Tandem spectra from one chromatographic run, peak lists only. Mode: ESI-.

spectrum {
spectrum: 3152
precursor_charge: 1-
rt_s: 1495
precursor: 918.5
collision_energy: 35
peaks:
902.5:32
901.5:100
900.6:63
804.5:29
803.5:17
787.5:10
786.6:8
743.6:5
742.5:6
576.5:6
470.5:4
469.4:13
355.3:8
354.3:14
}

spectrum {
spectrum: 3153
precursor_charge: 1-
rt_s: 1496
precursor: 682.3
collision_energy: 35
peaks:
665.2:7
664.3:18
639.3:26
638.3:53
620.3:7
568.4:35
567.3:100
524.4:17
523.3:60
522.3:19
480.4:5
479.3:25
478.3:17
422.3:4
}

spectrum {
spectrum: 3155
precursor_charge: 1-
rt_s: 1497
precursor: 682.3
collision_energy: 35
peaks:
664.4:16
638.4:57
620.3:9
594.3:4
567.3:100
523.4:57
522.3:23
479.4:26
478.3:22
422.3:6
}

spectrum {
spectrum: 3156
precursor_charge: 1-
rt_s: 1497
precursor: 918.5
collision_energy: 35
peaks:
901.5:38
900.5:100
883.6:5
803.5:35
786.5:9
742.5:4
576.4:3
469.3:13
451.3:6
354.3:16
336.3:4
}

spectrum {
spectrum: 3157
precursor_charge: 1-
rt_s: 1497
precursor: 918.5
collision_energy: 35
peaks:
902.5:27
901.5:100
900.6:52
884.5:4
883.6:4
804.6:21
803.5:22
787.5:7
786.4:9
743.5:5
469.3:9
451.2:3
355.3:5
354.4:14
}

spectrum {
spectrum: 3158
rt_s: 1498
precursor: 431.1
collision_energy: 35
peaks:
341.1:100
305.0:4
251.0:5
179.0:8
161.1:5
}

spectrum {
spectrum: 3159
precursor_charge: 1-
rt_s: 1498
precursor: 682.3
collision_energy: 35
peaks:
665.2:4
664.2:19
639.4:20
638.3:56
620.3:6
568.3:39
567.3:100
524.4:18
523.3:53
522.3:29
480.3:10
479.3:24
478.3:21
422.3:5
}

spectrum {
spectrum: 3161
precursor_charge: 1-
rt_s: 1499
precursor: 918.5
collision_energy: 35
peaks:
902.5:21
901.5:100
900.5:80
884.7:4
883.6:6
804.6:20
803.5:22
787.6:9
786.5:9
742.7:6
470.3:5
469.4:16
451.4:4
354.2:18
}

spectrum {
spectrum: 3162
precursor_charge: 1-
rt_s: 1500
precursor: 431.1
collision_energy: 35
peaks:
341.2:100
305.2:7
179.1:9
161.0:8
}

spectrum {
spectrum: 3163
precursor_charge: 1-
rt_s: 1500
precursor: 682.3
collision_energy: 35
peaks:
665.3:9
664.3:12
639.3:23
638.3:59
620.2:5
568.3:30
567.4:100
524.3:21
523.3:62
522.3:28
480.4:10
479.3:22
478.3:18
422.3:6
}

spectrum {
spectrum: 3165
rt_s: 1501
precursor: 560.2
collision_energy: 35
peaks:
542.2:12
537.6:10
515.3:5
498.1:3
484.2:9
480.0:9
471.2:5
395.3:16
357.4:9
288.3:8
218.1:100
}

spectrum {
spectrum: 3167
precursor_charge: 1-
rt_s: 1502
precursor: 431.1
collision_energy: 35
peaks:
341.2:100
305.2:8
251.1:7
179.0:8
161.0:6
}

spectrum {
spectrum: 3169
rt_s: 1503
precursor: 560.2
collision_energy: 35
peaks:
541.6:29
514.1:5
499.6:7
483.8:11
478.5:7
451.3:5
437.9:10
388.0:4
379.0:8
358.1:3
218.1:100
}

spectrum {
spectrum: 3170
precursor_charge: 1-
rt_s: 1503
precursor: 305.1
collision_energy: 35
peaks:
287.1:58
275.2:13
261.0:40
259.1:100
245.1:23
217.2:16
215.2:22
209.1:17
179.1:44
178.5:13
177.1:21
161.1:24
143.0:21
113.0:18
}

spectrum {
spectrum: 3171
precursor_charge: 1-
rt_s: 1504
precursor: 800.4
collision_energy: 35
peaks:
782.5:16
739.3:15
702.4:15
620.3:8
601.5:11
557.3:27
548.5:10
529.2:19
502.4:100
499.5:8
484.4:27
356.3:75
259.1:12
242.2:11
}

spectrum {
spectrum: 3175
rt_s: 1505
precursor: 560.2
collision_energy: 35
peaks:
550.6:7
542.0:44
524.2:10
513.8:8
497.0:13
470.0:6
462.4:9
428.3:21
427.3:7
414.6:7
395.3:10
379.8:10
335.0:20
218.1:100
}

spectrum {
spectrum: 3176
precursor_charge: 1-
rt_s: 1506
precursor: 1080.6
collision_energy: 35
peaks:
1062.5:18
1032.6:7
990.6:21
984.7:3
972.5:7
960.6:27
948.4:3
942.6:9
918.6:100
900.5:15
}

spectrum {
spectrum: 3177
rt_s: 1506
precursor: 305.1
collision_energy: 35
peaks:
287.2:52
277.1:14
274.9:11
261.0:31
259.1:100
245.2:50
233.1:21
216.9:15
215.1:24
209.0:17
178.9:57
161.1:27
143.1:13
118.9:13
}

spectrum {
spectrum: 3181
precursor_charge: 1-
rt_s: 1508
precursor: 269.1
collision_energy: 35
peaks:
251.2:6
209.1:3
179.0:100
161.0:4
143.1:4
112.9:3
88.9:39
}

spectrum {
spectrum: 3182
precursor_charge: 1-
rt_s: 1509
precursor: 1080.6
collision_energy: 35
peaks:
1063.6:5
1062.7:25
1044.6:4
1020.5:6
990.6:19
960.5:36
930.6:4
918.6:100
901.6:6
900.5:18
354.2:4
}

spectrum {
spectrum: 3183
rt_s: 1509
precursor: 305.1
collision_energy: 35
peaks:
287.1:20
275.1:10
261.1:19
259.1:100
245.0:24
233.0:17
215.0:18
208.9:25
179.0:27
160.9:13
159.2:9
143.0:13
130.9:9
113.0:11
}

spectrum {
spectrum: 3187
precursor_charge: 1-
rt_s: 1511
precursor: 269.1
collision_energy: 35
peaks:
251.2:4
223.1:3
179.0:100
161.0:5
118.9:5
88.9:45
}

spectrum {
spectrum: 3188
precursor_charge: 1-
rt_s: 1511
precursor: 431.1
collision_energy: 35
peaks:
341.1:100
305.2:4
251.1:6
178.9:5
161.0:7
}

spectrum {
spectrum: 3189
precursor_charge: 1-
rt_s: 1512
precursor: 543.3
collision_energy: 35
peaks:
499.4:100
}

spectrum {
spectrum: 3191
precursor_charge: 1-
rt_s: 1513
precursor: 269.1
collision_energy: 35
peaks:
251.2:3
223.1:4
209.1:4
178.9:100
161.0:8
89.0:44
}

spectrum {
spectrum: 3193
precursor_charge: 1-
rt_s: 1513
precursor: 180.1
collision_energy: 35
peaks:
162.2:53
149.3:30
144.2:100
138.0:31
123.8:43
120.0:40
118.8:28
113.9:33
113.0:17
107.8:51
106.9:38
91.2:19
89.8:91
89.0:15
}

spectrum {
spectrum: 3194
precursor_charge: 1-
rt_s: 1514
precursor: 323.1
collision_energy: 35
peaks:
305.1:15
287.4:4
281.3:4
280.1:4
277.2:100
263.0:10
251.1:5
233.1:34
178.9:8
161.0:15
143.1:9
125.0:4
118.9:4
113.0:11
}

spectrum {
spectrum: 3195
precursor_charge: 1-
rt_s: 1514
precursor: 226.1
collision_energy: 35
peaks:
189.9:6
182.2:13
180.0:100
178.9:15
154.2:7
126.1:3
}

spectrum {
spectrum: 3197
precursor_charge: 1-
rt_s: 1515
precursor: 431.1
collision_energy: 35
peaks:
341.1:100
179.0:5
161.1:6
}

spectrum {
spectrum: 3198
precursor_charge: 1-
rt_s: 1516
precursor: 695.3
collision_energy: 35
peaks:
676.7:4
668.9:5
664.8:10
650.6:3
645.6:4
630.7:3
533.4:3
289.1:100
}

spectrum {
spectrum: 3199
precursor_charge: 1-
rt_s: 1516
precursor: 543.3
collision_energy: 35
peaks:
499.5:100
}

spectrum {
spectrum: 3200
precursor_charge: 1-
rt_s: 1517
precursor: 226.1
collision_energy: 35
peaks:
198.1:3
182.0:4
180.0:100
179.0:24
166.2:4
}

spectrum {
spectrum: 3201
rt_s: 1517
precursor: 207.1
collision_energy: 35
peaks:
179.0:4
163.2:3
161.0:100
125.2:4
}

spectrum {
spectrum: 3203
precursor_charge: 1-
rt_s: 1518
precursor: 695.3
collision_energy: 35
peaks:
677.4:5
676.5:14
664.5:13
631.1:3
601.9:4
566.3:7
289.2:100
256.5:4
}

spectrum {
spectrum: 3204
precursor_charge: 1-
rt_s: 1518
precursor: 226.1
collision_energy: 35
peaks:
182.1:5
180.0:100
178.9:8
168.1:3
154.1:4
124.1:3
108.8:3
}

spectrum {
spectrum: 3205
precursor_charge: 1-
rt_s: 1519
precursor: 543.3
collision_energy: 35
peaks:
499.4:100
}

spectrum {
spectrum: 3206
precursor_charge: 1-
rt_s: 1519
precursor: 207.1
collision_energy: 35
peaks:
189.0:7
179.0:4
163.0:7
161.0:100
128.9:7
}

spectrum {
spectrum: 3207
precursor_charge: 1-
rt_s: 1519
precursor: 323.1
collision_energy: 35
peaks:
305.2:24
293.1:6
287.3:7
279.2:6
277.2:100
263.1:12
233.1:38
179.1:4
163.0:6
161.0:16
143.0:11
125.0:4
113.1:8
96.8:4
}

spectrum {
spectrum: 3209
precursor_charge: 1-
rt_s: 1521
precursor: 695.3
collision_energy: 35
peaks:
677.6:13
676.3:7
664.6:5
565.7:11
549.3:7
405.3:4
289.2:100
}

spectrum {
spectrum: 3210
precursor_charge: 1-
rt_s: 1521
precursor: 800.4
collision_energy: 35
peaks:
782.6:9
739.5:5
650.8:4
574.6:6
557.6:18
503.0:10
502.3:100
484.1:5
394.1:7
375.6:5
356.3:27
352.6:6
250.3:4
242.2:10
}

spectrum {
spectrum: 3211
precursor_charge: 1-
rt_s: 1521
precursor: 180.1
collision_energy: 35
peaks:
161.9:100
152.0:65
150.0:17
144.0:78
138.1:27
137.3:25
135.9:47
123.8:23
119.9:89
118.8:23
114.0:58
112.1:21
89.0:20
88.1:36
}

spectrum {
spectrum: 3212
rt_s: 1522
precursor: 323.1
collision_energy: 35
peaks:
305.1:32
293.0:5
277.1:100
263.0:11
245.2:4
233.1:40
220.8:5
214.9:4
211.1:4
179.0:7
161.0:21
143.1:4
113.0:8
}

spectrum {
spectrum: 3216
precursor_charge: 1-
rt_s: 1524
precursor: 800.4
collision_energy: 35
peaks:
782.2:9
756.2:5
755.0:4
738.2:11
671.4:13
635.0:7
557.4:25
555.2:6
548.4:7
502.8:7
502.2:100
352.2:11
242.2:9
241.6:7
}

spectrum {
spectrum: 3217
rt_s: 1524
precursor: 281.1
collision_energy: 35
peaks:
263.0:10
245.1:3
237.2:4
235.1:100
221.0:7
209.2:3
191.1:3
160.8:4
149.0:3
143.0:3
135.0:4
}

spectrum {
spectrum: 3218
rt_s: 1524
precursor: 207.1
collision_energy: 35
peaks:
179.1:5
177.0:3
163.1:7
161.0:100
129.0:4
}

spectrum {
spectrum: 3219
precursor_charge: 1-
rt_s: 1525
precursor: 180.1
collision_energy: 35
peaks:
162.1:100
152.1:41
150.9:16
149.9:16
144.1:83
138.1:23
136.1:56
131.9:49
126.0:22
123.0:33
120.0:17
118.7:36
89.9:42
58.7:15
}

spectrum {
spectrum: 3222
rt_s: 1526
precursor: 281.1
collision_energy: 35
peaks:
263.2:6
236.9:3
235.1:100
221.0:6
191.0:5
135.0:5
100.8:6
}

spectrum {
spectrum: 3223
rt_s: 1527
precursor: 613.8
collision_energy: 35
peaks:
602.8:18
597.7:33
578.3:37
568.6:19
566.6:100
565.5:21
554.3:20
543.6:19
523.8:27
481.2:21
424.3:37
369.5:18
320.4:21
250.2:19
}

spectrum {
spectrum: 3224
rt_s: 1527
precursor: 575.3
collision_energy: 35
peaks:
557.7:4
545.4:6
531.4:100
513.4:4
501.4:5
487.4:20
485.2:6
469.3:3
}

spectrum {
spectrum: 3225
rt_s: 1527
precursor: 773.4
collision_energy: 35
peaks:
755.3:24
729.5:100
726.5:6
711.4:13
685.4:10
672.5:5
667.5:5
593.6:11
592.4:20
574.4:5
557.4:7
533.3:8
532.5:6
491.4:7
}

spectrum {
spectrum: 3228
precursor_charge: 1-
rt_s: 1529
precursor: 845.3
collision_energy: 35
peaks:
824.7:5
799.6:6
788.1:4
754.4:5
747.5:100
682.5:4
618.2:40
507.7:6
489.3:16
471.4:89
459.3:32
427.2:8
420.3:8
291.3:5
}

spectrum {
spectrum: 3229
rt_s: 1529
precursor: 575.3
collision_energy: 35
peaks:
557.4:5
545.4:9
531.3:100
513.2:6
501.3:9
487.4:12
}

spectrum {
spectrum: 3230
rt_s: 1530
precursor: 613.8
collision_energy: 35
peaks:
595.2:80
569.6:23
565.8:42
549.4:48
541.1:34
526.8:100
523.4:47
492.7:26
485.4:24
452.2:47
449.0:24
436.4:23
415.1:23
331.0:50
}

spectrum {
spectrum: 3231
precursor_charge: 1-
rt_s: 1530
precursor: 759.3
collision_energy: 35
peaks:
633.0:3
579.3:100
561.4:50
549.4:5
543.3:6
531.4:10
519.5:12
477.3:4
435.4:22
}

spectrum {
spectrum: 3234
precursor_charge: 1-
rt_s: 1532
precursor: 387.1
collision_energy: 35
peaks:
341.2:100
}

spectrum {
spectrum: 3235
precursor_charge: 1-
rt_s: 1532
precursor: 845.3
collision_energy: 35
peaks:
827.2:4
799.5:3
754.9:4
747.4:100
618.4:30
600.1:6
507.2:7
489.4:15
471.4:56
459.3:29
445.3:3
427.3:7
420.3:20
291.2:4
}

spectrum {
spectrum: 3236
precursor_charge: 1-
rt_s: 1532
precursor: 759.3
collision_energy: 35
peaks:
741.6:5
660.1:4
579.3:100
561.3:40
543.5:9
531.4:9
519.4:15
513.4:4
477.4:6
474.1:3
445.3:3
435.4:18
405.3:8
}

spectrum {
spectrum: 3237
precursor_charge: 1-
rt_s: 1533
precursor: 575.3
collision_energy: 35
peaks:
557.3:6
545.4:12
531.3:100
501.4:9
487.3:18
485.3:5
}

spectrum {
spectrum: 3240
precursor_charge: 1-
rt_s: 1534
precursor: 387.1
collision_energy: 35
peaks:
341.1:100
}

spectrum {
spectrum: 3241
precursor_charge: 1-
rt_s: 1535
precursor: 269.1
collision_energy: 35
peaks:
251.2:5
225.1:7
223.2:4
209.1:3
179.0:100
160.9:4
143.1:4
119.0:4
88.9:43
}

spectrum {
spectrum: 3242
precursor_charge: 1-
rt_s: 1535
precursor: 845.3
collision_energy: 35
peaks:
747.4:100
618.4:51
617.7:6
600.1:15
489.3:14
471.2:65
459.4:23
427.3:8
420.3:18
291.3:5
}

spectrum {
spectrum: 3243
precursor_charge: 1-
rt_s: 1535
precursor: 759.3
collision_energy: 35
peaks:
741.5:5
669.2:4
579.4:100
561.4:64
549.3:4
543.3:7
531.4:12
519.4:22
501.3:4
435.3:13
405.3:6
}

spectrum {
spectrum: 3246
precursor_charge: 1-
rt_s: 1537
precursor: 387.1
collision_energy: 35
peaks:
341.2:100
}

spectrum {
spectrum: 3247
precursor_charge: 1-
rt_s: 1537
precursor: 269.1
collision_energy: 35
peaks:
251.2:7
223.1:4
179.0:100
160.9:5
143.1:6
89.0:39
}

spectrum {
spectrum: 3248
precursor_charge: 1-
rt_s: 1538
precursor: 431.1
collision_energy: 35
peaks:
341.2:100
305.1:5
251.0:8
179.0:12
160.9:6
}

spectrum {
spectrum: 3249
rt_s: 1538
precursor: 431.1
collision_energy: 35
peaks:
341.2:100
305.1:6
251.0:5
179.1:7
161.0:7
}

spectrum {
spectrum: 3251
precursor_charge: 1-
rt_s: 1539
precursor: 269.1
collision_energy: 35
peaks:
251.1:7
239.1:3
209.0:4
179.0:100
161.1:4
149.0:5
143.0:5
89.0:39
}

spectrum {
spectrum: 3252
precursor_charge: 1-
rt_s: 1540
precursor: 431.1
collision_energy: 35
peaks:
341.2:100
305.2:5
251.1:5
178.9:9
161.0:9
}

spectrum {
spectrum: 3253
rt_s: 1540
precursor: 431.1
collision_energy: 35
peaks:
413.2:4
341.2:100
305.2:8
251.0:7
179.1:8
161.0:6
}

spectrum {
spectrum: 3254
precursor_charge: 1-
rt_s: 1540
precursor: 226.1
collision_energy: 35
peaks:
182.0:3
180.1:100
179.0:12
154.3:4
136.5:4
}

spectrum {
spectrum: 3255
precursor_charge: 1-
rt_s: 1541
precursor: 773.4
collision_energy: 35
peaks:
755.6:9
729.5:100
728.9:18
711.4:12
685.4:10
667.2:6
593.6:9
592.5:15
575.3:12
574.7:16
559.4:9
557.3:6
533.2:5
354.3:5
}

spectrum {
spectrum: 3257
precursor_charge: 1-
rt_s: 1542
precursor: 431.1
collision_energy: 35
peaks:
341.2:100
305.2:16
251.2:7
178.9:12
161.0:9
}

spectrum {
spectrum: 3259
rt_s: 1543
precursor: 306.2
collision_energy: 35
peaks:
288.0:11
269.9:12
268.1:10
263.2:100
262.2:73
245.1:26
237.3:7
216.7:8
210.1:35
194.2:8
193.2:35
183.1:32
164.0:13
112.0:82
}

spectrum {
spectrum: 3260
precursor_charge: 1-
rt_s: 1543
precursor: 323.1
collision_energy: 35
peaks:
305.1:31
293.2:12
287.1:5
281.2:5
279.0:11
277.1:100
263.2:27
258.9:11
251.2:8
233.0:39
161.1:30
148.8:6
143.0:19
113.0:16
}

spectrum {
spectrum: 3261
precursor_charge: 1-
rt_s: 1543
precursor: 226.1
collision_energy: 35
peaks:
211.0:9
208.4:4
196.1:3
190.0:3
182.0:8
180.0:100
178.9:17
164.1:6
154.1:7
136.1:3
}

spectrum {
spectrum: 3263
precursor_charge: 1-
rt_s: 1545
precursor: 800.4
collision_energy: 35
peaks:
782.4:27
739.6:6
719.9:14
700.5:5
694.6:8
672.5:4
557.4:14
503.2:5
502.3:100
484.3:18
356.2:13
352.2:7
250.3:4
242.1:5
}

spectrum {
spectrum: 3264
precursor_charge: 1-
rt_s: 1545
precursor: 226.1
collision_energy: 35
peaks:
208.2:7
180.0:100
178.9:4
178.3:5
169.1:4
}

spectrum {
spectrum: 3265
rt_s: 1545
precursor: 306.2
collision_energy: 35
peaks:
288.2:8
279.3:7
270.0:9
268.0:9
263.2:59
262.2:52
260.2:5
245.2:27
210.0:21
194.1:16
193.2:32
183.2:33
163.9:7
112.0:100
}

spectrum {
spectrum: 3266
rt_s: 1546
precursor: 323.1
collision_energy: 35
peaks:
305.2:23
293.1:6
279.1:6
277.1:100
262.8:10
237.1:5
233.0:31
214.8:6
179.1:5
161.0:21
154.8:5
143.0:16
112.9:9
101.0:11
}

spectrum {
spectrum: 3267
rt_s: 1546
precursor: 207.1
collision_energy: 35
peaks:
189.1:13
179.0:5
163.1:7
161.0:100
143.0:4
128.8:4
}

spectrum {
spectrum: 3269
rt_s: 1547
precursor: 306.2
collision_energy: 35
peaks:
288.2:16
279.2:8
270.1:16
268.1:8
263.2:82
262.2:55
245.3:50
237.2:10
210.1:27
194.2:24
193.1:37
183.1:37
164.1:9
112.0:100
}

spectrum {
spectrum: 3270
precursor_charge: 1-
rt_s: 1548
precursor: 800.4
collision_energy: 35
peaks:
782.4:15
710.3:16
694.6:9
672.6:11
601.5:11
557.7:12
548.3:9
502.5:100
501.9:9
484.4:14
394.5:7
356.1:17
352.2:9
258.9:11
}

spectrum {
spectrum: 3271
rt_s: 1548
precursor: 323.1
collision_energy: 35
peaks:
305.2:27
293.2:4
287.1:7
277.2:100
263.1:22
233.0:37
230.9:4
203.2:11
179.1:12
161.0:28
143.0:18
130.9:4
112.8:7
100.9:5
}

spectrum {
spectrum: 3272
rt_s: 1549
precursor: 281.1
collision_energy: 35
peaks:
263.1:6
237.2:4
235.1:100
221.0:6
207.0:3
189.1:4
161.0:3
151.1:3
}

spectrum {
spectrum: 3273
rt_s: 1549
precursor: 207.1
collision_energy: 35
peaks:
189.1:5
163.0:7
160.9:100
}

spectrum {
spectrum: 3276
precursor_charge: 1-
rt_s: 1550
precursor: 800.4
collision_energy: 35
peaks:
782.5:24
702.3:6
679.3:7
572.5:4
557.4:29
548.3:15
502.4:100
484.5:18
458.1:6
405.4:4
356.1:19
352.3:8
250.2:5
242.1:15
}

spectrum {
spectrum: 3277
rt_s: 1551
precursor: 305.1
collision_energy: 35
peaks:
287.2:60
277.2:44
269.1:19
261.0:35
259.1:100
245.1:34
215.0:19
209.0:32
185.0:17
178.9:61
177.0:16
161.0:35
143.0:24
101.0:28
}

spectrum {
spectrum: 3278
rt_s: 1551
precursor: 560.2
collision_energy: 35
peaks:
542.6:10
524.0:7
519.9:4
517.1:7
515.3:6
498.1:5
484.2:5
470.1:17
434.1:3
375.4:11
332.3:8
240.0:3
218.0:100
178.9:4
}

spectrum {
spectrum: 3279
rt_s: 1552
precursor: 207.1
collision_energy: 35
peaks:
189.1:7
179.1:5
163.0:11
161.0:100
}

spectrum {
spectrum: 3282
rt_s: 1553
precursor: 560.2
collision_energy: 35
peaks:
541.8:9
524.5:5
514.0:10
499.3:5
474.9:4
470.3:5
398.2:9
301.1:5
269.7:7
218.1:100
}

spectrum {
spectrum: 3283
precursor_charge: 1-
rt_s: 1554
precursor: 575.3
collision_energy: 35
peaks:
557.4:4
545.4:8
531.3:100
513.4:6
501.3:8
487.5:12
485.2:5
}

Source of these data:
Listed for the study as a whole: food metagenome, blank sample
Instrument: LTQ-FT (Thermo Fisher Scientific)
This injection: organism: food metagenome; food: Lactic acid bacteria beverages
Data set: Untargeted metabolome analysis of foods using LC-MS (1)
